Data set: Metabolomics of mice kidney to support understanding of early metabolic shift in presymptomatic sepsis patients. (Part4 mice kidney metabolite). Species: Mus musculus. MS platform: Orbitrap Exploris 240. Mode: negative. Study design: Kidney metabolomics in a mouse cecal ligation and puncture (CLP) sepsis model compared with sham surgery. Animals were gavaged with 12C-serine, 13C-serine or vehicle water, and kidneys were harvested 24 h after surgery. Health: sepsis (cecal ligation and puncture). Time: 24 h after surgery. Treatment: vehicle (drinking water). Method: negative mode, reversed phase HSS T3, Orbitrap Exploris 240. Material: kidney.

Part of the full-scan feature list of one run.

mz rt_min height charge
455.207 6.79 1.0e5 -
472.228 6.79 9.4e4 1
159.066 6.79 9.0e4 -
482.226 6.79 8.7e4 -
498.221 6.79 8.2e4 -
465.236 6.79 7.9e4 -
314.172 6.80 1.6e5 -
344.219 6.80 1.4e5 -
428.165 6.80 1.3e5 -
659.374 6.80 1.1e5 -
229.874 6.80 1.1e5 -
590.332 6.80 8.2e4 -
457.267 6.80 8.2e4 -
458.212 6.80 7.4e4 -
92.920 6.80 6.1e4 -
458.244 6.81 2.9e5 1
170.871 6.81 1.5e5 -
392.219 6.81 1.4e5 -
519.208 6.81 7.9e4 -
540.771 6.81 7.1e4 -
492.245 6.81 7.1e4 -
219.845 6.81 6.5e4 -
535.203 6.81 6.0e4 -
725.377 6.81 5.9e4 -
364.201 6.82 1.9e5 -
598.307 6.82 1.8e5 -
391.220 6.82 1.3e5 -
461.090 6.82 1.2e5 -
378.167 6.82 1.0e5 -
499.289 6.82 9.3e4 -
451.060 6.82 8.4e4 -
293.114 6.82 8.0e4 -
942.510 6.82 7.4e4 -
606.387 6.83 5.6e4 -
570.326 6.84 3.6e5 -
684.319 6.84 3.4e5 -
606.303 6.84 2.7e5 1
330.204 6.84 2.3e5 -
428.202 6.84 1.8e5 -
633.322 6.84 1.7e5 -
629.309 6.84 1.1e5 -
545.225 6.84 1.0e5 -
331.036 6.84 8.5e4 -
236.979 6.84 8.1e4 -
513.304 6.84 6.2e4 -
377.041 6.84 5.7e4 -
300.193 6.85 3.8e5 1
448.241 6.85 3.7e5 1
542.245 6.85 3.1e5 -
385.246 6.85 2.9e5 -
431.251 6.85 2.4e5 -
464.230 6.85 2.1e5 -
402.021 6.85 1.9e5 -
663.409 6.85 1.4e5 -
428.252 6.85 1.4e5 1
406.084 6.85 1.1e5 -
444.229 6.85 1.1e5 -
387.225 6.85 6.7e4 -
487.235 6.85 6.3e4 -
204.070 6.85 6.3e4 -
415.256 6.87 1.5e5 -
437.217 6.87 1.5e5 -
474.239 6.87 1.3e5 -
491.247 6.87 1.2e5 -
357.948 6.87 1.2e5 -
474.257 6.87 8.6e4 -
311.943 6.87 8.1e4 -
301.914 6.87 7.6e4 -
440.219 6.87 7.0e4 -
529.281 6.88 4.2e5 1
470.299 6.88 3.6e5 1
516.304 6.88 3.4e5 1
515.234 6.88 3.2e5 1
748.462 6.88 2.7e5 -
555.319 6.88 2.5e5 1
462.186 6.88 2.4e5 1
391.149 6.88 1.9e5 1
394.198 6.88 1.7e5 1
348.193 6.88 1.3e5 -
384.170 6.88 1.2e5 -
340.224 6.88 1.1e5 -
492.261 6.88 9.8e4 -
614.302 6.88 9.8e4 -
626.354 6.88 9.6e4 -
420.083 6.88 8.5e4 -
644.207 6.88 8.2e4 -
679.404 6.88 6.5e4 -
536.286 6.88 6.2e4 -
411.188 6.88 5.7e4 -
429.236 6.89 1.7e5 -
443.251 6.89 1.5e5 -
570.276 6.89 1.2e5 -
445.068 6.89 7.6e4 -
435.056 6.89 7.0e4 -
525.254 6.89 6.5e4 -
490.066 6.89 6.2e4 -
367.052 6.89 6.1e4 -
403.026 6.89 6.0e4 -
357.214 6.90 2.8e5 1
485.222 6.90 2.4e5 1
371.230 6.90 2.1e5 -
138.907 6.90 8.3e4 -
434.226 6.90 7.4e4 -
411.261 6.90 6.5e4 -
401.240 6.91 3.7e5 1
314.209 6.91 2.0e5 -
289.141 6.91 2.0e5 -
357.128 6.91 1.9e5 -
330.203 6.91 1.9e5 -
405.214 6.91 1.2e5 1
243.135 6.91 1.1e5 -
428.199 6.91 1.1e5 -
444.196 6.91 6.3e4 -
579.292 6.91 6.1e4 -
642.333 6.92 1.6e5 -
564.317 6.92 1.5e5 -
454.267 6.92 1.2e5 -
206.082 6.92 6.7e4 -
675.311 6.93 2.2e5 -
658.321 6.93 2.1e5 -
430.160 6.93 2.0e5 -
726.308 6.93 2.0e5 -
648.292 6.93 2.0e5 1
461.089 6.93 1.9e5 -
456.062 6.93 1.6e5 -
671.298 6.93 1.2e5 -
600.289 6.93 9.4e4 -
372.214 6.93 9.3e4 -
174.056 6.93 8.0e4 -
112.988 6.93 6.4e4 -
474.189 6.93 6.0e4 -
445.210 6.93 5.9e4 -
547.239 6.94 3.5e5 1
543.228 6.94 2.9e5 -
358.198 6.94 2.7e5 1
529.249 6.94 2.7e5 1
469.223 6.94 1.8e5 -
492.230 6.94 1.5e5 -
465.213 6.94 1.5e5 -
344.219 6.94 1.4e5 -
496.242 6.94 1.3e5 -
475.240 6.94 1.2e5 -
451.233 6.94 1.2e5 -
479.251 6.94 9.3e4 -
458.212 6.94 8.3e4 -
478.252 6.94 7.5e4 -
488.219 6.94 7.3e4 -
384.175 6.95 1.5e5 -
433.246 6.95 1.4e5 -
406.198 6.95 9.0e4 -
333.178 6.95 7.8e4 -
274.166 6.95 6.7e4 -
393.191 6.95 6.6e4 -
506.212 6.96 1.4e5 -
827.882 6.96 6.4e4 2
563.234 6.98 4.2e5 1
792.363 6.98 2.3e5 2
391.199 6.98 1.9e5 -
378.203 6.98 1.4e5 -
512.236 6.98 1.3e5 -
362.208 6.98 1.3e5 -
389.162 6.98 1.2e5 -
471.204 6.98 1.1e5 -
508.223 6.98 8.2e4 -
433.192 6.98 7.7e4 -
492.197 6.98 7.5e4 -
514.325 6.98 7.2e4 -
660.337 6.98 7.1e4 1
494.155 6.98 6.5e4 -
438.224 6.98 6.4e4 -
565.322 6.98 6.3e4 -
495.245 6.98 6.3e4 -
472.260 6.99 3.7e5 1
612.323 6.99 3.2e5 1
549.218 6.99 2.3e5 -
236.093 6.99 2.2e5 -
364.188 6.99 1.9e5 -
534.307 6.99 1.9e5 -
561.326 6.99 1.5e5 -
498.330 6.99 1.4e5 -
280.952 6.99 1.3e5 -
435.225 6.99 1.2e5 -
245.096 6.99 1.0e5 -
406.235 6.99 8.9e4 -
498.221 6.99 6.1e4 -
171.066 7.00 3.3e5 -
199.043 7.00 7.8e4 -
444.196 7.00 6.7e4 -
536.287 7.00 5.9e4 -
350.151 7.01 2.5e5 -
172.098 7.01 2.4e5 -
334.177 7.01 2.1e5 -
378.217 7.01 1.1e5 -
401.220 7.01 9.9e4 -
598.307 7.01 9.6e4 1
127.076 7.01 7.8e4 -
405.235 7.01 7.1e4 -
533.223 7.01 6.1e4 -
244.985 7.02 2.3e5 -
644.345 7.02 1.8e5 -
